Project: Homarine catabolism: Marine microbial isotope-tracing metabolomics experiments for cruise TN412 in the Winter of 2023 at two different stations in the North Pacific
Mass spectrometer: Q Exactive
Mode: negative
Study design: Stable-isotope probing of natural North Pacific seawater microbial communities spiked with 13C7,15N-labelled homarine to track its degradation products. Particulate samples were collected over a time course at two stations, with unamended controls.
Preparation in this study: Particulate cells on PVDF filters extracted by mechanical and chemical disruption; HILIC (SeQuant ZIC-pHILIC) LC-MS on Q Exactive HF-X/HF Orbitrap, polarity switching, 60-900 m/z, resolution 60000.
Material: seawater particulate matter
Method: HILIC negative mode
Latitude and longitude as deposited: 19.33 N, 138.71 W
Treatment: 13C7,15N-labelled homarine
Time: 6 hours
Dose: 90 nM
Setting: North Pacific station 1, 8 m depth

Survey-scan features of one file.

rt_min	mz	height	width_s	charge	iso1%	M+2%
19.09	194.905	1.6e5	17	-	-	-
19.09	99.019	2.4e4	11	-	-	-
19.11	240.896	8.6e4	12	-	-	-
19.12	294.849	7.7e4	11	-	-	-
19.14	320.853	1.2e5	14	-	-	-
19.14	61.003	1.0e5	11	-	-	-
19.14	250.871	9.2e4	9	-	-	-
19.14	257.865	7.6e4	11	-	-	-
19.14	276.848	6.7e4	16	-	-	-
19.14	544.737	5.6e4	7	-	-	-
19.15	282.856	2.3e5	16	-	-	-
19.15	478.791	1.8e5	8	-	-	-
19.15	117.928	1.7e5	80	-	-	-
19.15	358.839	1.6e5	13	-	-	-
19.15	268.856	9.2e4	8	-	-	-
19.15	522.755	8.9e4	11	-	-	-
19.15	276.839	6.1e4	16	-	-	-
19.15	322.848	6.0e4	21	-	-	-
19.15	536.844	5.0e4	8	-	-	-
19.15	380.822	4.3e4	10	-	-	-
19.17	78.958	2.2e5	13	-	-	-
19.17	109.040	2.2e5	4	-	-	-
19.17	107.035	1.6e5	5	-	-	-
19.17	500.773	1.5e5	8	-	-	-
19.17	403.793	8.5e4	8	-	-	-
19.17	61.027	8.5e4	24	-	-	-
19.17	145.051	8.4e4	4	-	-	-
19.17	95.024	7.6e4	8	-	-	-
19.17	81.045	6.5e4	27	-	-	-
19.17	134.035	6.4e4	20	-	-	-
19.17	524.731	6.4e4	10	-	-	-
19.17	146.920	5.8e4	14	-	-	-
19.17	546.713	5.1e4	10	-	-	-
19.17	502.749	4.7e4	5	-	-	-
19.17	411.777	4.3e4	8	-	-	-
19.17	342.866	3.8e4	7	-	-	-
19.17	582.784	3.5e4	8	-	-	-
19.17	337.906	3.3e4	14	-	-	-
19.19	360.845	7.0e4	14	-	-	-
19.20	261.862	7.7e4	10	-	-	-
19.20	74.992	5.1e4	7	-	-	-
19.20	560.803	3.8e4	9	-	-	-
19.20	398.830	3.5e4	8	-	-	-
19.22	298.830	4.0e4	11	-	-	-
19.22	558.826	2.8e4	6	-	-	-
19.25	316.831	7.9e4	19	-	-	-
19.26	228.070	4.0e4	33	-	-	-
19.30	199.170	5.2e4	12	-	-	-
19.31	215.010	2.7e4	12	-	-	-
19.33	163.062	4.2e4	22	-	-	-
19.33	116.959	3.4e4	8	-	-	-
19.34	212.017	4.8e4	163	-	-	-
19.36	134.035	5.4e4	10	-	-	-
19.36	180.958	3.9e4	50	-	-	-
19.36	82.040	3.7e4	15	-	-	-
19.36	252.999	3.5e4	10	-	-	-
19.36	262.907	3.2e4	11	-	-	-
19.37	141.001	1.0e5	111	-	-	-
19.37	123.901	2.3e4	9	-	-	-
19.39	136.948	2.6e4	11	-	-	-
19.39	157.051	2.3e4	9	-	-	-
19.41	158.934	5.2e4	61	-	-	-
19.41	146.024	3.7e4	11	-	-	-
19.41	133.051	2.9e4	9	-	-	-
19.42	118.008	1.6e5	110	-	-	-
19.42	169.098	4.1e4	13	-	-	-
19.42	337.907	3.9e4	11	-	-	-
19.44	121.051	3.9e4	13	-	-	-
19.45	204.913	4.4e4	36	-	-	-
19.47	145.051	8.7e4	7	-	-	-
19.47	173.104	6.7e4	23	-	-	-
19.47	120.056	6.1e4	22	-	-	-
19.47	118.040	4.2e4	16	-	-	-
19.47	99.019	4.2e4	13	-	-	-
19.48	283.638	5.1e4	516	-	-	-
19.50	144.974	3.9e4	11	-	-	-
19.50	87.019	3.1e4	12	-	-	-
19.52	80.011	5.1e4	29	-	-	-
19.52	152.917	4.7e4	13	-	-	-
19.52	117.018	3.6e4	86	-	-	-
19.52	232.949	3.5e4	11	-	-	-
19.53	61.005	6.4e4	14	-	-	-
19.53	72.008	2.7e4	8	-	-	-
19.53	158.126	2.6e4	9	-	-	-
19.55	122.967	1.0e5	107	-	-	-
19.55	140.965	4.0e4	59	-	-	-
19.55	98.955	2.9e4	6	-	-	-
19.56	61.036	6.2e4	35	-	-	-
19.56	190.942	3.5e4	18	-	-	-
19.59	214.080	1.5e5	49	-	-	-
19.59	152.035	2.0e4	6	-	-	-
19.61	250.948	1.2e5	124	-	-	-
19.61	228.932	5.4e4	48	-	-	-
19.61	262.908	5.0e4	91	-	-	-
19.61	234.945	3.3e4	8	-	-	-
19.61	256.891	3.2e4	7	-	-	-
19.63	328.925	5.5e4	40	-	-	-
19.63	146.024	4.4e4	61	-	-	-
19.63	80.916	3.4e4	11	-	-	-
19.63	115.920	3.2e4	43	-	-	-
19.63	165.019	3.2e4	10	-	-	-
19.64	237.124	5.4e4	108	-	-	-
19.64	283.629	4.0e4	52	-	-	-
19.66	212.874	3.2e4	24	-	-	-
19.66	99.044	3.1e4	14	-	-	-
19.66	123.970	2.1e4	8	-	-	-
19.67	96.976	2.6e4	9	-	-	-
19.71	157.011	4.6e4	28	-	-	-
19.71	165.040	2.9e4	9	-	-	-
19.72	194.964	4.6e4	19	-	-	-
19.72	160.964	4.5e4	25	-	-	-
19.72	115.003	2.8e4	8	-	-	-
19.74	99.019	3.9e4	9	-	-	-
19.74	116.958	3.6e4	22	-	-	-
19.77	61.027	8.3e4	27	-	-	-
19.77	93.017	3.2e4	9	-	-	-
19.78	143.070	3.3e4	12	-	-	-
19.80	318.858	2.1e5	10	-	-	-
19.80	157.051	3.2e4	12	-	-	-
19.80	256.891	3.1e4	9	-	-	-
19.83	340.840	7.2e4	9	-	-	-
19.83	234.944	3.9e4	9	-	-	-
19.85	232.949	3.1e4	10	-	-	-
19.85	192.910	2.3e4	9	-	-	-
19.86	254.919	8.7e4	92	-	-	-
19.86	156.939	4.0e4	48	-	-	-
19.86	90.009	3.9e4	10	-	-	-
19.86	125.035	2.6e4	5	-	-	-
19.88	82.029	9.8e4	5	-	-	-
19.88	92.024	9.2e4	9	-	-	-
19.88	123.055	4.7e4	27	-	-	-
19.88	121.040	4.2e4	8	-	-	-
19.88	228.070	3.3e4	14	-	-	-
19.88	211.280	2.5e4	9	-	-	-
19.89	107.035	2.0e5	5	-	-	-
19.89	91.029	1.8e5	5	-	-	-
19.89	132.056	1.2e5	15	-	-	-
19.89	118.040	5.7e4	11	-	-	-
19.89	108.019	5.5e4	15	-	-	-
19.89	159.067	4.1e4	10	-	-	-
19.89	130.040	4.0e4	17	-	-	-
19.89	93.008	3.7e4	22	-	-	-
19.89	256.236	3.3e4	37	-	-	-
19.91	133.051	4.3e4	11	-	-	-
19.91	226.916	2.8e4	17	-	-	-
19.96	114.019	3.9e4	14	-	-	-
19.96	80.011	3.2e4	8	-	-	-
20.00	71.013	3.6e4	14	-	-	-
20.00	124.017	2.9e4	15	-	-	-
20.02	80.916	4.5e4	38	-	-	-
20.02	190.918	3.0e4	9	-	-	-
20.04	190.942	4.0e4	21	-	-	-
20.05	212.132	4.0e4	51	-	-	-
20.07	152.034	2.3e4	8	-	-	-
20.10	80.011	3.2e4	6	-	-	-
20.10	116.959	3.2e4	28	-	-	-
20.10	228.070	3.1e4	28	-	-	-
20.12	61.027	7.0e4	8	-	-	-
20.12	61.036	5.1e4	8	-	-	-
20.12	115.920	3.8e4	8	-	-	-
20.12	138.940	2.6e4	25	-	-	-
20.13	156.939	4.1e4	8	-	-	-
20.13	61.010	3.6e4	6	-	-	-
20.13	337.906	2.8e4	7	-	-	-
20.13	171.067	2.1e4	7	-	-	-
20.16	71.013	3.2e4	26	-	-	-
20.16	144.110	2.1e4	8	-	-	-
20.18	169.098	3.7e4	53	-	-	-
20.18	78.918	3.2e4	19	-	-	-
20.24	139.937	3.9e4	25	-	-	-
20.26	133.051	4.8e4	23	-	-	-
20.26	138.066	4.4e4	7	-	-	-
20.27	61.998	1.2e5	88	-	-	-
20.27	131.035	9.0e4	7	-	-	-
20.27	118.040	6.9e4	5	-	-	-
20.27	171.067	5.8e4	4	-	-	-
20.27	175.062	5.0e4	20	-	-	-
20.27	189.078	3.7e4	5	-	-	-
20.27	254.932	2.9e4	13	-	-	-
20.29	91.029	2.3e5	6	-	-	-
20.29	132.056	2.0e5	6	-	-	-
20.29	68.013	1.6e5	6	-	-	-
20.29	92.024	1.5e5	5	-	-	-
20.29	136.051	1.3e5	5	-	-	-
20.29	82.029	1.1e5	5	-	-	-
20.29	122.035	9.6e4	8	-	-	-
20.29	105.045	9.2e4	8	-	-	-
20.29	107.024	9.0e4	7	-	-	-
20.29	134.035	8.7e4	15	-	-	-
20.29	163.062	8.6e4	8	-	-	-
20.29	81.045	8.4e4	9	-	-	-
20.29	120.056	8.1e4	6	-	-	-
20.29	95.024	7.9e4	8	-	-	-
20.29	123.055	7.7e4	7	-	-	-
20.29	65.997	7.5e4	8	-	-	-
20.29	61.027	7.5e4	20	-	-	-
20.29	82.040	6.4e4	8	-	-	-
20.29	97.040	5.5e4	5	-	-	-
20.29	111.055	5.0e4	21	-	-	-
20.29	111.019	4.5e4	58	-	-	-
